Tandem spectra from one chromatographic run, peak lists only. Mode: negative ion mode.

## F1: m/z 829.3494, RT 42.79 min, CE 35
{"ions": {"299.3091": 6, "325.2088": 21, "473.4142": 60, "607.3091": 8, "631.4891": 6, "635.1188": 10, "639.1490": 8, "649.2257": 100, "653.4058": 52, "667.1932": 28, "678.4595": 9, "695.0506": 9, "706.9289": 8, "754.4479": 11, "765.4183": 6, "785.4748": 16, "810.2482": 22, "811.2728": 37}}

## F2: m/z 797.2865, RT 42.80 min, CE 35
{"ions": {"299.1956": 10, "477.0243": 5, "559.5339": 5, "577.3229": 8, "595.1232": 5, "622.4499": 14, "623.3703": 14, "637.2679": 100, "641.2197": 5, "651.4633": 8, "677.3723": 7, "712.0819": 6, "755.4904": 49, "763.3920": 6, "780.4849": 6, "781.3198": 20}}

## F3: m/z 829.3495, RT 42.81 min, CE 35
{"ions": {"299.2201": 44, "300.2612": 26, "301.0347": 12, "313.3141": 12, "314.2016": 13, "325.0967": 84, "341.4230": 12, "473.3820": 52, "639.0781": 18, "649.4136": 100, "653.3679": 40, "667.0540": 24, "667.6814": 15, "707.2704": 15, "739.3609": 15, "769.3438": 21, "785.0202": 41, "811.3948": 45}}

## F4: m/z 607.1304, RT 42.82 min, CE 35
{"ions": {"269.0510": 100}}

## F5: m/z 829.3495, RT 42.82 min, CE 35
{"ions": {"285.1493": 22, "298.0399": 20, "299.1529": 32, "354.3081": 26, "474.3286": 78, "504.0858": 45, "520.2836": 31, "591.6555": 29, "649.6667": 23, "650.3811": 65, "654.1182": 45, "654.7418": 27, "682.5858": 35, "722.5320": 29, "740.5471": 24, "750.5768": 29, "786.3840": 46, "812.4287": 100}}

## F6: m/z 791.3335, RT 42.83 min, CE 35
{"ions": {"375.4193": 5, "429.0664": 6, "453.3566": 9, "542.9305": 5, "585.1802": 35, "611.3515": 20, "615.2805": 5, "627.2047": 13, "629.2399": 100, "659.4734": 11, "705.1656": 8, "746.6942": 6, "747.3731": 4, "773.1888": 15}}

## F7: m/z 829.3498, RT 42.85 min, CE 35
{"ions": {"299.1379": 35, "300.1284": 31, "301.1370": 58, "313.2457": 35, "473.5623": 41, "474.3618": 29, "602.9839": 27, "621.4705": 20, "622.8871": 19, "653.5383": 24, "654.3419": 20, "668.3152": 100, "709.1644": 35, "710.4368": 27, "740.2576": 28, "750.3732": 18, "768.1721": 29, "812.2936": 83}}

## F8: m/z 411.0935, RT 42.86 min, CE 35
{"ions": {"367.1815": 100}}

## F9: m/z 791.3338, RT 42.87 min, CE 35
{"ions": {"285.0195": 5, "361.2747": 8, "465.2610": 8, "542.9835": 10, "585.2745": 48, "590.7014": 4, "611.4720": 9, "615.5549": 12, "627.3242": 21, "629.3063": 100, "640.4768": 5, "647.4842": 7, "670.2565": 7, "685.4717": 11, "705.0212": 25, "746.5908": 17, "747.2112": 25, "773.3243": 43}}

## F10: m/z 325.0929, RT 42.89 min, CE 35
{"ions": {"100.9448": 12, "113.0237": 8, "118.9438": 56, "158.9509": 8, "161.0540": 53, "162.9593": 100}}

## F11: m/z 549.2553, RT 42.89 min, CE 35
{"ions": {"503.1657": 100}}

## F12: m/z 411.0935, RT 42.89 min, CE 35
{"ions": {"207.1323": 4, "241.1158": 4, "367.0954": 100, "396.0521": 6}}

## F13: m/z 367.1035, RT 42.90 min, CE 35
{"ions": {"118.9688": 100, "163.0743": 12, "191.0796": 4}}

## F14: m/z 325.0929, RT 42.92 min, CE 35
{"ions": {"101.0592": 11, "112.9747": 10, "119.0025": 58, "159.0444": 6, "160.9917": 47, "163.0057": 100}}

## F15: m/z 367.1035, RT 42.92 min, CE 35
{"ions": {"119.0702": 100, "163.1288": 9, "191.1011": 5}}

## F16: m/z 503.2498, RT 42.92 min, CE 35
{"ions": {"148.9980": 100, "161.0470": 29, "167.9841": 11, "191.0971": 82, "220.2731": 15, "221.0555": 52, "250.8513": 53, "281.1156": 9, "293.0921": 87, "299.2367": 15, "301.0675": 25, "310.9716": 98, "399.2859": 11, "415.2497": 16, "457.3604": 12, "473.2140": 11, "485.1574": 57, "488.1052": 16}}

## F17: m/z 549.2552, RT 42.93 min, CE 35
{"ions": {"175.0277": 8, "193.0154": 6, "275.2780": 7, "418.2502": 14, "431.3000": 10, "445.0300": 29, "463.5168": 8, "489.2919": 78, "490.2942": 30, "496.3533": 7, "503.2380": 93, "506.4589": 9, "507.2874": 37, "508.2704": 17, "513.1994": 9, "514.2607": 23, "531.3340": 100, "532.3605": 29}}

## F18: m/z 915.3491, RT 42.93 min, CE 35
{"ions": {"429.4352": 10, "703.2645": 6, "711.5298": 4, "735.5086": 7, "739.3074": 100, "739.9788": 6, "753.4102": 17, "767.3099": 5, "768.5334": 6, "855.8399": 4, "897.5153": 6}}

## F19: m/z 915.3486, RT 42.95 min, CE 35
{"ions": {"527.3554": 7, "563.2262": 8, "675.2380": 5, "739.3101": 100, "753.1799": 5, "828.4642": 11, "871.5474": 12, "875.9730": 6, "897.2916": 24, "897.9844": 6}}

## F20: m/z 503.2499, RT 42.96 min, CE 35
{"ions": {"148.8979": 34, "160.9513": 28, "190.9969": 30, "220.8824": 62, "250.8524": 39, "283.0067": 31, "293.1661": 33, "298.9779": 43, "301.1800": 100, "310.9120": 23, "338.3803": 29, "371.4560": 15, "399.3795": 13, "412.8466": 15, "414.8723": 17, "465.3253": 13, "485.3149": 46, "488.2900": 35}}

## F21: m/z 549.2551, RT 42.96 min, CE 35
{"ions": {"264.8414": 7, "274.8932": 7, "361.2981": 10, "388.2025": 12, "399.0734": 14, "402.2440": 11, "445.2546": 34, "485.5169": 10, "489.2516": 44, "490.3646": 50, "503.3375": 8, "506.0102": 7, "507.2192": 34, "508.4529": 18, "514.1667": 15, "531.2601": 100, "532.1918": 39, "541.8401": 8}}

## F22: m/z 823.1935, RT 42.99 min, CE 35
{"ions": {"367.1608": 35, "410.9772": 100, "489.1730": 10, "630.3084": 23, "647.2983": 11, "659.3749": 13, "660.4207": 15, "687.2853": 11, "691.3791": 9, "725.3371": 58, "733.2369": 18, "761.4759": 10, "777.3009": 9, "778.2617": 25, "779.2398": 57, "791.2170": 15, "793.5140": 9, "805.2642": 21}}

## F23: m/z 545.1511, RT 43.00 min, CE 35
{"ions": {"175.0114": 24, "193.0182": 89, "201.0200": 18, "217.1065": 15, "235.0507": 36, "335.1633": 18, "337.0720": 84, "355.0922": 21, "373.2762": 31, "399.0536": 62, "417.2400": 84, "427.1893": 14, "485.2590": 97, "498.8205": 12, "500.3268": 23, "501.2663": 78, "503.1800": 62, "527.0751": 100}}

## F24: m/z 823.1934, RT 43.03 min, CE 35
{"ions": {"367.2661": 36, "410.8704": 46, "417.1674": 10, "489.3884": 18, "627.1618": 9, "630.2444": 25, "658.9048": 10, "661.3812": 12, "701.3766": 9, "725.1621": 100, "733.2442": 11, "737.2685": 10, "763.0587": 16, "778.2172": 12, "779.3984": 55, "790.4853": 14, "791.2369": 20, "805.3182": 23}}

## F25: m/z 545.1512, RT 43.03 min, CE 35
{"ions": {"174.8998": 19, "192.9259": 95, "216.9289": 22, "235.1646": 35, "269.0646": 21, "275.1691": 14, "335.0278": 14, "337.2209": 71, "355.2722": 48, "373.1272": 13, "399.2601": 55, "417.2318": 93, "485.2087": 92, "500.3797": 16, "501.3243": 71, "503.2128": 55, "515.1481": 13, "527.2081": 100}}

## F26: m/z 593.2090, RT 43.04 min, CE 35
{"ions": {"269.1431": 7, "299.1625": 7, "307.7643": 6, "417.2914": 5, "471.1976": 8, "472.1655": 45, "473.0538": 7, "503.3145": 5, "533.3392": 4, "547.3303": 13, "549.3176": 100, "575.4348": 17}}

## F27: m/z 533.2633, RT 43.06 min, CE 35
{"ions": {"371.2498": 5, "469.2441": 100, "487.0606": 80, "515.4149": 7}}

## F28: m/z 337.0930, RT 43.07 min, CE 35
{"ions": {"163.0156": 5, "190.9965": 100}}

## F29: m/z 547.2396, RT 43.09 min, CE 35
{"ions": {"161.0231": 11, "174.9043": 46, "192.8553": 12, "293.0900": 9, "305.3120": 12, "353.1175": 22, "371.2032": 84, "415.3409": 22, "429.3491": 19, "467.3215": 39, "486.5449": 11, "487.2906": 100, "500.6951": 13, "501.4295": 18, "503.3137": 16, "505.3362": 20, "511.4490": 12, "529.0507": 100}}

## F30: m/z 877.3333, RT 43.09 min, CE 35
{"ions": {"367.0349": 16, "399.1202": 10, "410.8999": 13, "417.3835": 8, "465.0251": 14, "521.3295": 9, "633.3573": 10, "683.4200": 11, "705.2016": 9, "715.2447": 10, "733.1920": 9, "747.1316": 64, "789.0771": 100, "790.0407": 11, "790.9787": 35, "832.7593": 75, "833.4293": 41, "859.1088": 65}}

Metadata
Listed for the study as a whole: Petroselinum crispum, blank sample
Instrument: LTQ-FT (Thermo Fisher Scientific)
This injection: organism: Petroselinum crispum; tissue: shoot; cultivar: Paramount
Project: LC-MS analysis of parsley
